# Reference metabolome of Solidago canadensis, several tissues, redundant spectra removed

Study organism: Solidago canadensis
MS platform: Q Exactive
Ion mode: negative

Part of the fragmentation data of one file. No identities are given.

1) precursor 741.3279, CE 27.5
741.329=100
505.258=59
331.192=83
313.182=57
277.218=36
253.218=15
195.066=24
191.056=24
152.995=23
113.023=20
96.959=20
89.023=21
85.028=17
78.958=40
71.013=31
69.967=16
61.987=18
59.013=43

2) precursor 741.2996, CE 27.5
698.312=23
697.309=100
331.191=3
195.066=22
151.076=6
113.024=21
101.023=5
99.008=9
97.028=4
87.008=7
85.028=23
83.013=3
75.008=23
73.028=4
72.992=4
71.013=19
59.013=25
57.033=4

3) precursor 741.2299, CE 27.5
741.225=57
595.132=27
579.133=20
455.121=29
383.102=23
301.035=24
300.028=42
285.041=48
284.033=20
271.025=24
255.030=24
239.060=17
195.066=100
179.034=18
161.024=23
151.076=29
135.044=29
96.959=45

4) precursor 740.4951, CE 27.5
740.494=2
680.507=5
234.098=5
233.095=13
96.969=8
78.958=10
61.987=100

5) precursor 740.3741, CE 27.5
61.987=100
59.013=2

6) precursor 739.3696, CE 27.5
679.506=2
678.503=3
234.098=6
233.095=100
96.969=45
78.958=55
61.987=3

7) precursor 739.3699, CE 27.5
234.099=6
233.095=100
96.969=45
78.958=52

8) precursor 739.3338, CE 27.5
739.329=46
671.330=54
653.319=40
635.312=33
275.094=28
227.129=20
225.113=27
209.118=81
207.103=40
191.056=51
173.045=24
134.037=20
113.023=27
96.959=25
85.028=31
71.013=26
61.987=100
59.013=69

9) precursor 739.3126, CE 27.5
739.313=100
347.189=31
329.176=95
225.093=16
211.098=22
209.119=20
197.082=17
196.073=13
195.066=16
191.056=55
181.051=21
177.019=14
123.081=13
96.959=14
93.034=13
85.029=17
71.013=19
59.013=56

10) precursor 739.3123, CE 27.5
739.309=29
695.296=8
331.192=36
209.082=100
197.045=9
195.066=19
194.058=40
191.072=8
191.056=36
180.042=8
179.035=31
176.048=12
173.045=12
161.024=22
96.959=9
93.034=19
71.013=12
59.013=17

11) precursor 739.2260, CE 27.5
739.225=32
578.197=6
577.194=44
179.035=31
162.027=5
161.024=100
135.044=53
134.037=4
133.029=35
89.023=4
71.013=3
59.013=3

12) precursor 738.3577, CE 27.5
61.987=100
